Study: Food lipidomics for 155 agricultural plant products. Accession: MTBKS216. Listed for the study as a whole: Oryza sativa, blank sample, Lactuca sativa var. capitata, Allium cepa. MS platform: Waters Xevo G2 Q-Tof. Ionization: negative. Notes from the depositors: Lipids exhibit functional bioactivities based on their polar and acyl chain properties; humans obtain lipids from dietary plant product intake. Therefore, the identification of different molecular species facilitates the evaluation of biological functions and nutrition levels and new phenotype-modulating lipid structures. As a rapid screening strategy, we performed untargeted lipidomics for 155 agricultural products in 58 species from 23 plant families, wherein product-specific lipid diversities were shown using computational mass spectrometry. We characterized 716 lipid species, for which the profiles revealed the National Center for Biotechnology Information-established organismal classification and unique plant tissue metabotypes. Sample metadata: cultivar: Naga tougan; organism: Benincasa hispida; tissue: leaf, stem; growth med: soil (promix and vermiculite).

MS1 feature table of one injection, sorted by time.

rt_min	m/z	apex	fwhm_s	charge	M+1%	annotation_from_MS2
4.74	965.5355	8.0e2	4	-	-
4.74	1013.5337	7.9e2	5	-	-
4.75	951.5140	4.6e4	4	1	74
4.75	1065.4937	2.7e3	6	1	90
4.75	990.5327	2.3e3	4	-	-
4.75	941.4884	1.7e3	5	1	59
4.75	966.5300	1.2e3	5	-	-
4.75	989.5443	1.2e3	3	-	-
4.75	197.8075	1.2e3	5	-	-
4.75	195.8126	8.1e2	6	-	-
4.76	968.5059	3.7e3	6	1	81
4.76	992.5342	1.0e3	6	-	-
4.80	768.5568	3.7e3	5	1	48
4.80	827.5834	1.7e3	8	-	-
4.82	860.6499	9.6e3	5	1	58	C47H90NO12-
4.82	877.6393	5.3e3	5	1	48
4.82	769.5573	1.5e3	8	1	29
4.83	850.6238	5.2e3	6	1	55
4.83	814.6435	4.3e3	4	1	39
4.83	827.5915	1.9e3	6	1	79
4.84	850.6173	5.6e3	6	1	51
4.84	974.6255	1.8e3	5	1	87
4.85	912.6076	1.2e3	3	1	42
4.86	508.4729	1.5e3	5	-	-
4.86	856.6091	1.8e3	8	-	-
4.89	109.0409	1.1e3	9	-	-
4.89	857.6114	8.3e2	4	-	-
4.90	840.5780	4.0e3	16	1	53
4.90	744.5539	1.0e3	4	-	-
4.90	158.9763	1.1e3	7	-	-
4.90	804.5817	8.2e2	9	1	56
4.90	776.6218	7.9e2	2	1	49
4.91	744.5656	1.1e3	4	-	-
4.92	439.4119	8.3e2	5	-	-
4.93	176.8437	1.2e3	7	-	-
4.93	450.3531	1.0e3	4	-	-
4.96	935.5212	8.4e3	4	1	72
4.96	952.5213	1.2e3	6	-	-
4.97	832.6088	3.2e3	10	-	-
4.97	859.6302	1.2e3	5	-	-
4.98	842.6368	1.9e3	5	1	66
4.99	999.5282	1.1e3	14	-	-
4.99	833.6130	1.7e3	7	1	58
4.99	860.6300	9.4e2	2	-	-
5.00	768.5678	7.8e2	1	-	-
5.01	854.5950	9.6e2	12	-	-
5.02	767.5625	8.1e2	6	-	-
5.02	997.5220	2.2e3	13	-	-
5.05	874.6640	3.3e3	4	1	61
5.05	998.5246	1.7e3	16	1	70
5.05	828.6589	1.2e3	3	1	51
5.05	988.6411	8.9e2	4	1	60
5.05	891.6563	2.1e3	4	1	52
5.06	864.6326	2.3e3	4	1	53
5.06	770.5729	6.3e3	5	1	46
5.08	158.9745	1.0e3	3	-	-
5.08	830.5921	8.9e2	3	-	-
5.08	772.5742	8.1e2	6	-	-
5.09	953.5317	3.5e3	7	-	-
5.09	955.5348	1.5e3	5	1	43
5.10	987.5163	8.7e2	5	-	-
5.11	954.5325	2.7e3	6	-	-
5.12	197.8086	9.7e2	14	-	-
5.12	986.5180	1.1e3	6	-	-
5.12	997.5310	1.5e3	3	-	-
5.12	176.8448	8.9e2	9	-	-
5.13	969.5283	6.3e3	11	1	81
5.13	830.6049	1.1e3	5	-	-
5.14	842.5955	3.2e3	11	-	-
5.15	972.5372	1.3e3	9	-	-
5.15	955.5492	8.6e2	3	-	-
5.16	609.5598	2.9e3	4	1	43
5.16	197.8109	1.2e3	3	-	-
5.16	195.8115	1.1e3	14	-	-
5.16	626.5505	9.0e2	3	1	51
5.16	802.5610	8.1e2	2	1	68
5.17	843.5998	1.6e3	10	-	-
5.17	972.5269	1.3e3	5	-	-
5.17	804.6042	8.3e2	2	-	-
5.18	100.9340	1.4e3	27	-	-
5.18	997.5349	1.3e3	2	-	-
5.18	158.9760	1.2e3	18	-	-
5.18	883.5462	1.1e3	4	1	69
5.18	715.5901	3.8e3	3	1	44
5.18	688.5665	3.7e3	3	1	31
5.18	180.8427	1.0e3	5	-	-
5.18	197.8088	9.9e2	10	-	-
5.19	812.5748	3.1e3	3	1	41
5.20	698.5981	5.2e3	4	1	42
5.20	976.5614	2.8e3	13	-	-
5.20	652.5905	2.6e3	4	1	28
5.20	178.8432	1.8e3	39	-	-
5.20	1545.1336	1.0e3	4	-	-
5.21	1052.5196	4.5e3	11	-	-
5.21	1547.1326	1.0e3	5	-	-
5.25	937.5389	7.2e5	6	1	74
5.25	951.5542	2.0e4	6	1	67
5.25	927.5112	3.0e3	11	1	58
5.25	981.5333	1.8e3	13	-	-
5.25	983.5392	9.5e2	12	-	-
